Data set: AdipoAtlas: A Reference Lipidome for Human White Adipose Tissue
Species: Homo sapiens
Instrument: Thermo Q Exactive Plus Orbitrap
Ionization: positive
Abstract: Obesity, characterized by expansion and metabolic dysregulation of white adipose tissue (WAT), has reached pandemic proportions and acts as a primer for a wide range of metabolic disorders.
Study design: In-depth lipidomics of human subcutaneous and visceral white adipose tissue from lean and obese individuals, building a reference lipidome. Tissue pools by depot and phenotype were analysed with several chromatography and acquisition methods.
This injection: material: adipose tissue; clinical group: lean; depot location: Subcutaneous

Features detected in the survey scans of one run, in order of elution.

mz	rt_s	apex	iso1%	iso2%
746.509	1043	2.2e6	47	13
772.524	1043	1.2e6	50	-
742.539	1043	9.4e5	-	-
719.578	1044	1.5e6	-	-
573.487	1044	1.4e6	43	-
610.531	1044	7.0e5	-	-
114.092	1045	1.3e6	11	-
146.980	1046	3.1e6	-	-
776.558	1047	5.4e5	-	-
141.000	1048	4.6e6	-	-
214.084	1048	1.5e6	-	-
718.575	1049	3.2e6	-	-
184.073	1049	3.0e6	-	-
177.055	1049	2.0e6	-	-
118.065	1049	1.9e6	-	-
790.571	1049	6.0e6	50	-
816.587	1049	2.6e6	51	7
613.480	1049	2.3e6	45	-
820.621	1049	1.6e6	-	-
561.505	1049	1.4e6	25	-
798.600	1049	1.3e6	-	-
832.543	1049	1.3e6	37	-
780.529	1049	1.1e6	-	-
806.545	1049	5.3e5	-	-
777.562	1049	5.3e5	61	-
141.000	1050	4.7e6	-	-
520.509	1050	3.3e6	38	8
858.559	1050	5.8e5	62	-
212.074	1050	2.2e6	-	-
159.011	1051	1.9e6	-	-
160.023	1051	7.1e5	-	-
214.084	1051	1.8e6	-	-
560.501	1052	4.2e6	-	-
773.588	1052	4.0e6	-	-
821.624	1052	8.9e5	28	-
781.533	1052	5.5e5	-	-
832.582	1053	1.5e6	59	-
114.092	1053	1.3e6	-	-
794.567	1053	1.1e6	-	-
799.604	1053	6.0e5	-	-
214.084	1054	1.7e6	-	-
214.085	1054	1.4e6	-	-
141.000	1055	4.9e6	-	-
149.023	1055	2.1e6	-	-
118.065	1055	1.9e6	-	-
780.589	1057	2.3e6	49	15
522.319	1057	5.2e5	29	-
726.543	1057	3.5e6	-	-
701.530	1057	3.3e6	-	-
722.509	1057	1.3e6	42	-
606.485	1057	9.2e5	39	-
1158.034	1057	8.0e5	89	37
719.605	1057	5.7e5	-	-
748.525	1057	5.6e5	-	-
146.980	1058	3.6e6	6	-
639.495	1058	1.2e6	-	-
105.954	1058	5.9e5	-	-
177.055	1058	2.0e6	-	-
103.956	1058	1.1e6	-	-
102.092	1059	3.7e6	-	-
856.582	1059	1.6e6	52	-
118.065	1060	2.2e6	-	-
727.546	1060	1.7e6	-	-
640.499	1060	6.1e5	-	-
702.533	1060	8.3e5	-	-
634.540	1061	3.9e6	44	-
544.303	1061	1.0e6	24	-
361.273	1061	6.7e5	-	-
753.587	1062	3.3e6	49	12
850.554	1062	1.1e6	57	-
214.095	1063	1.4e6	-	-
747.599	1063	6.7e5	-	-
570.509	1064	5.9e5	-	-
783.068	1065	1.3e6	-	-
761.619	1065	1.2e6	-	-
738.542	1065	8.1e5	-	-
756.551	1065	3.5e6	50	-
756.589	1065	2.6e6	-	-
190.144	1065	1.5e6	-	-
783.636	1065	1.4e6	-	-
704.558	1065	1.1e6	-	-
798.540	1065	1.0e6	50	18
730.573	1065	9.0e5	-	-
786.634	1065	7.3e5	-	-
734.602	1065	6.9e5	-	-
770.060	1065	5.8e5	-	-
760.555	1066	1.2e6	-	-
214.085	1067	1.5e6	-	-
760.613	1068	2.7e6	-	-
772.076	1068	1.0e6	-	-
792.552	1068	6.0e5	-	-
738.580	1068	5.8e5	-	-
159.030	1069	9.2e5	-	-
685.203	1069	7.3e5	-	-
760.548	1069	3.8e6	48	-
190.144	1069	1.7e6	-	-
760.538	1069	1.5e6	53	-
757.593	1069	1.2e6	-	-
558.509	1069	8.3e5	40	-
523.472	1069	7.2e5	40	-
1469.133	1069	6.3e5	40	-
739.547	1069	5.6e5	-	-
760.515	1069	5.2e5	-	-
737.578	1070	3.1e6	-	-
190.395	1070	7.8e5	-	-
1162.857	1070	7.7e5	107	-
784.640	1070	5.8e5	-	-
684.203	1070	1.5e6	-	-
786.637	1070	1.0e6	-	-
141.000	1071	3.9e6	-	-
214.095	1071	1.3e6	-	-
771.575	1071	9.7e5	-	-
786.562	1072	8.6e5	-	-
785.084	1072	5.7e5	-	-
1468.129	1072	5.5e5	-	-
125.000	1073	1.3e6	-	-
760.518	1075	5.9e5	-	-
784.571	1075	1.5e6	-	-
750.542	1075	1.4e6	-	-
760.641	1075	8.3e5	66	-
663.453	1075	7.0e5	-	-
399.769	1076	6.5e5	-	-
726.543	1076	2.6e6	46	16
214.084	1076	1.5e6	-	-
837.619	1077	4.6e6	30	-
809.652	1077	9.3e5	82	37
797.624	1077	1.2e6	-	-
794.567	1077	5.2e5	-	-
797.084	1077	5.2e5	-	-
146.980	1078	2.0e6	-	-
125.986	1078	7.6e5	-	-
796.621	1079	2.9e6	-	-
810.560	1079	9.4e5	-	-
752.559	1079	8.3e5	73	-
745.557	1079	1.2e6	-	-
232.119	1080	9.0e5	-	-
540.535	1080	6.8e5	38	-
214.084	1080	1.3e6	-	-
159.030	1080	1.1e6	-	-
807.574	1080	1.0e6	-	-
141.000	1081	4.2e6	-	-
146.980	1081	2.5e6	-	-
118.065	1081	2.2e6	-	-
658.540	1082	1.5e6	42	-
850.553	1082	1.2e6	57	16
808.075	1082	1.0e6	-	-
779.603	1082	5.5e5	-	-
718.538	1083	3.0e6	50	13
744.553	1083	2.5e6	-	-
858.598	1083	5.4e5	61	-
141.000	1083	4.6e6	-	-
149.023	1083	1.8e6	-	-
746.570	1083	9.5e5	63	-
596.525	1083	6.4e5	38	-
684.555	1084	5.9e5	-	-
848.555	1084	5.3e5	-	-
900.569	1084	7.4e5	44	16
738.542	1085	8.5e5	-	-
146.980	1087	2.9e6	-	-
214.084	1087	1.5e6	-	-
820.582	1087	7.4e5	104	-
141.000	1088	5.2e6	-	-
214.085	1088	1.1e6	-	-
146.980	1088	2.7e6	-	-
787.641	1088	6.2e5	-	-
795.574	1089	1.3e6	-	-
790.535	1089	9.1e5	46	13
160.023	1090	7.4e5	-	-
118.065	1090	2.1e6	-	-
184.073	1091	3.5e6	-	-
782.605	1091	9.0e5	-	-
748.584	1091	3.7e6	44	-
796.076	1091	1.1e6	-	-
196.648	1091	7.6e5	12	-
821.586	1091	5.6e5	-	-
818.604	1092	8.5e5	53	-
141.000	1092	4.6e6	-	-
214.095	1093	1.5e6	-	-
750.591	1093	5.6e5	-	-
114.092	1093	1.4e6	-	-
1201.880	1093	5.6e5	75	-
798.595	1094	5.4e5	-	-
797.591	1094	5.2e5	-	-
102.092	1095	2.7e6	-	-
810.086	1095	6.4e5	-	-
786.649	1095	6.1e5	-	-
866.541	1095	5.6e5	-	-
1201.378	1095	5.6e5	76	-
149.023	1096	2.1e6	-	-
809.083	1096	2.5e6	-	-
824.555	1096	1.9e6	50	20
125.986	1096	8.1e5	-	-
798.093	1096	6.0e5	-	-
876.569	1097	3.6e6	49	-
214.084	1097	1.4e6	-	-
214.095	1097	1.2e6	-	-
184.073	1098	2.5e6	-	-
787.565	1098	6.1e5	-	-
778.574	1098	6.0e5	61	-
766.535	1098	5.6e5	-	-
878.576	1098	5.4e5	28	-
752.558	1099	3.2e6	43	10
733.621	1099	5.3e6	55	11
102.092	1099	4.3e6	-	-
744.553	1099	3.7e6	49	-
756.607	1099	5.5e5	-	-
212.074	1100	2.2e6	-	-
214.085	1100	1.7e6	-	-
728.655	1100	9.5e5	63	16
105.954	1101	5.8e5	-	-
184.073	1101	2.1e6	-	-
177.055	1101	2.0e6	-	-
217.089	1101	1.3e6	-	-
579.438	1101	8.0e5	-	-
146.980	1102	3.1e6	-	-
755.603	1102	1.3e6	-	-
525.479	1102	7.1e5	-	-
541.483	1102	7.2e5	-	-
121.966	1103	6.9e5	-	-
141.000	1103	4.9e6	-	-
149.023	1104	2.2e6	-	-
160.023	1104	7.8e5	-	-
634.540	1104	1.3e6	52	-
776.559	1104	1.1e6	53	-
639.496	1104	8.8e5	42	-
1129.955	1104	6.1e5	66	-
177.055	1105	2.0e6	-	-
567.498	1105	1.9e6	-	-
524.540	1105	1.6e6	42	9
184.073	1105	1.4e6	-	-
1155.971	1105	8.6e5	92	41
339.289	1105	2.7e6	-	-
605.454	1105	2.6e6	42	-
285.242	1105	2.6e6	20	-
796.617	1105	2.2e6	-	-
564.468	1105	2.1e6	21	-
612.556	1105	1.6e6	49	15
660.556	1106	3.5e6	42	-
666.514	1106	1.0e6	-	-
839.635	1106	1.0e6	31	-
141.000	1107	5.3e6	-	-
118.065	1107	2.1e6	-	-
1181.987	1107	7.5e5	79	31
568.502	1107	8.0e5	33	-
340.292	1107	7.1e5	-	-
691.527	1107	5.9e5	-	-
665.511	1108	2.4e6	-	-
746.624	1108	1.2e6	-	-
576.571	1108	5.7e5	37	-
311.258	1108	4.1e6	22	-
686.571	1108	8.0e5	59	-
551.559	1109	2.2e6	-	-
184.073	1109	1.9e6	-	-
214.085	1110	1.2e6	-	-
445.636	1111	5.4e5	-	-
146.980	1111	3.1e6	-	-
745.621	1111	2.8e6	-	-
772.611	1111	2.5e6	-	-
572.525	1111	1.2e6	-	-
550.556	1112	5.3e6	-	-
184.073	1112	2.7e6	-	-
835.601	1112	2.6e6	-	-
114.092	1112	1.3e6	-	-
572.538	1112	7.2e5	44	-
767.601	1112	7.0e5	37	-
782.545	1112	6.1e5	47	-
741.559	1112	1.3e6	-	-
834.559	1112	9.3e5	43	14
177.055	1113	2.0e6	-	-
214.098	1113	5.4e5	-	-
834.598	1114	5.4e6	-	-
740.556	1114	3.5e6	-	-
816.587	1114	2.5e6	-	-
902.585	1114	7.1e5	-	-
141.000	1115	5.2e6	-	-
214.095	1115	1.4e6	-	-
214.084	1116	1.5e6	-	-
118.065	1116	2.1e6	-	-
797.586	1116	5.6e5	25	-
817.590	1117	1.4e6	18	-
815.625	1117	1.4e6	-	-
821.624	1117	1.1e6	-	-
728.558	1118	3.6e6	43	11
146.980	1118	3.0e6	-	-
796.583	1118	1.0e6	-	-
679.431	1118	5.9e5	51	-
573.528	1118	5.3e5	-	-
631.470	1119	3.6e6	46	-
593.514	1119	1.9e6	-	-
820.621	1119	1.9e6	-	-
577.510	1119	1.6e6	-	-
639.577	1119	1.1e6	-	-
620.533	1119	1.0e6	22	-
613.550	1119	9.7e5	-	-
824.616	1119	9.3e5	50	-
771.573	1119	6.9e5	25	-
771.636	1119	6.8e5	32	-
750.540	1119	5.3e5	46	-
643.518	1119	2.2e6	-	-
725.528	1119	5.7e5	-	-
177.055	1120	2.2e6	-	-
114.092	1120	1.4e6	-	-
313.273	1121	5.6e6	22	-
102.092	1121	5.4e6	6	-
337.273	1121	4.4e6	24	-
619.529	1121	2.4e6	-	-
430.380	1121	2.0e6	39	-
638.572	1121	1.7e6	-	-
724.524	1121	1.2e6	-	-
537.488	1121	1.2e6	50	-
770.569	1121	1.1e6	-	-
594.517	1121	9.6e5	-	-
125.986	1121	9.3e5	-	-
755.567	1121	5.2e5	-	-
617.502	1121	2.9e6	15	-
774.540	1121	2.6e6	-	-
149.023	1121	2.1e6	-	-
664.587	1121	2.0e6	53	-
822.637	1121	1.4e6	62	-
658.489	1121	1.2e6	17	-
141.000	1122	5.0e6	-	-
214.085	1122	1.9e6	-	-
748.612	1123	3.3e6	-	-
657.485	1123	2.8e6	-	-
754.564	1123	2.3e6	-	-
184.073	1123	1.8e6	-	-
778.574	1123	1.3e6	54	-
118.065	1124	2.1e6	-	-
775.544	1124	1.3e6	-	-
160.023	1124	9.4e5	-	-
184.073	1124	1.8e6	-	-
199.189	1124	1.8e6	-	-
214.084	1125	1.8e6	-	-
768.588	1127	3.6e6	46	-
742.573	1127	1.5e6	-	-
749.615	1127	6.6e5	19	-
146.980	1129	3.3e6	-	-
103.956	1129	1.2e6	-	-
214.084	1130	1.8e6	-	-
759.222	1131	5.6e5	76	41
177.055	1131	2.2e6	-	-
819.606	1131	9.1e5	-	-
743.576	1131	7.0e5	-	-
184.073	1132	1.1e6	-	-
103.956	1132	9.2e5	-	-
818.603	1133	1.6e6	-	-
114.092	1133	1.5e6	-	-
758.221	1133	1.0e6	-	-
226.951	1133	9.2e5	-	-
792.587	1134	4.3e6	48	-
102.092	1134	3.5e6	-	-
184.073	1134	1.3e6	-	-
588.533	1134	8.0e5	37	-
566.551	1134	6.5e5	-	-
860.575	1134	5.7e5	54	-
177.055	1135	2.4e6	-	-
801.619	1135	8.1e5	32	-
223.096	1136	1.1e6	-	-
838.631	1136	4.9e6	58	16
800.616	1136	1.7e6	-	-
184.073	1136	1.5e6	-	-
750.540	1136	1.3e6	-	-
667.527	1136	1.2e6	-	-
759.609	1136	6.9e5	23	-
570.547	1136	5.9e5	-	-
860.613	1137	7.8e5	-	-
214.085	1138	1.5e6	-	-
605.584	1138	1.0e6	40	-
668.530	1139	5.4e5	-	-
177.055	1139	2.3e6	-	-
603.496	1139	1.8e6	39	-
577.480	1139	1.0e6	-	-
629.511	1139	1.0e6	-	-
662.572	1139	9.4e5	-	-
751.544	1139	6.2e5	-	-
141.000	1140	5.0e6	-	-
146.980	1140	3.0e6	-	-
118.065	1140	2.1e6	-	-
103.956	1140	1.1e6	-	-
214.084	1141	1.5e6	-	-
563.503	1141	9.1e5	-	-
598.540	1143	1.8e6	40	-
591.496	1143	1.6e6	33	9
836.613	1143	1.2e6	53	-
969.713	1143	6.0e5	28	-
159.011	1143	2.3e6	-	-
624.556	1143	1.3e6	38	11
864.647	1143	7.9e5	-	-
901.637	1143	6.3e5	67	20
299.258	1143	5.9e5	21	-
141.000	1144	4.6e6	-	-
141.000	1146	5.3e6	-	-
214.084	1146	1.6e6	-	-
215.089	1146	1.8e6	-	-
586.540	1147	1.9e6	-	-
551.503	1147	1.5e6	39	12
849.606	1147	9.6e5	49	14
968.709	1147	7.5e5	-	-
184.073	1148	3.5e6	-	-
102.092	1148	3.0e6	-	-
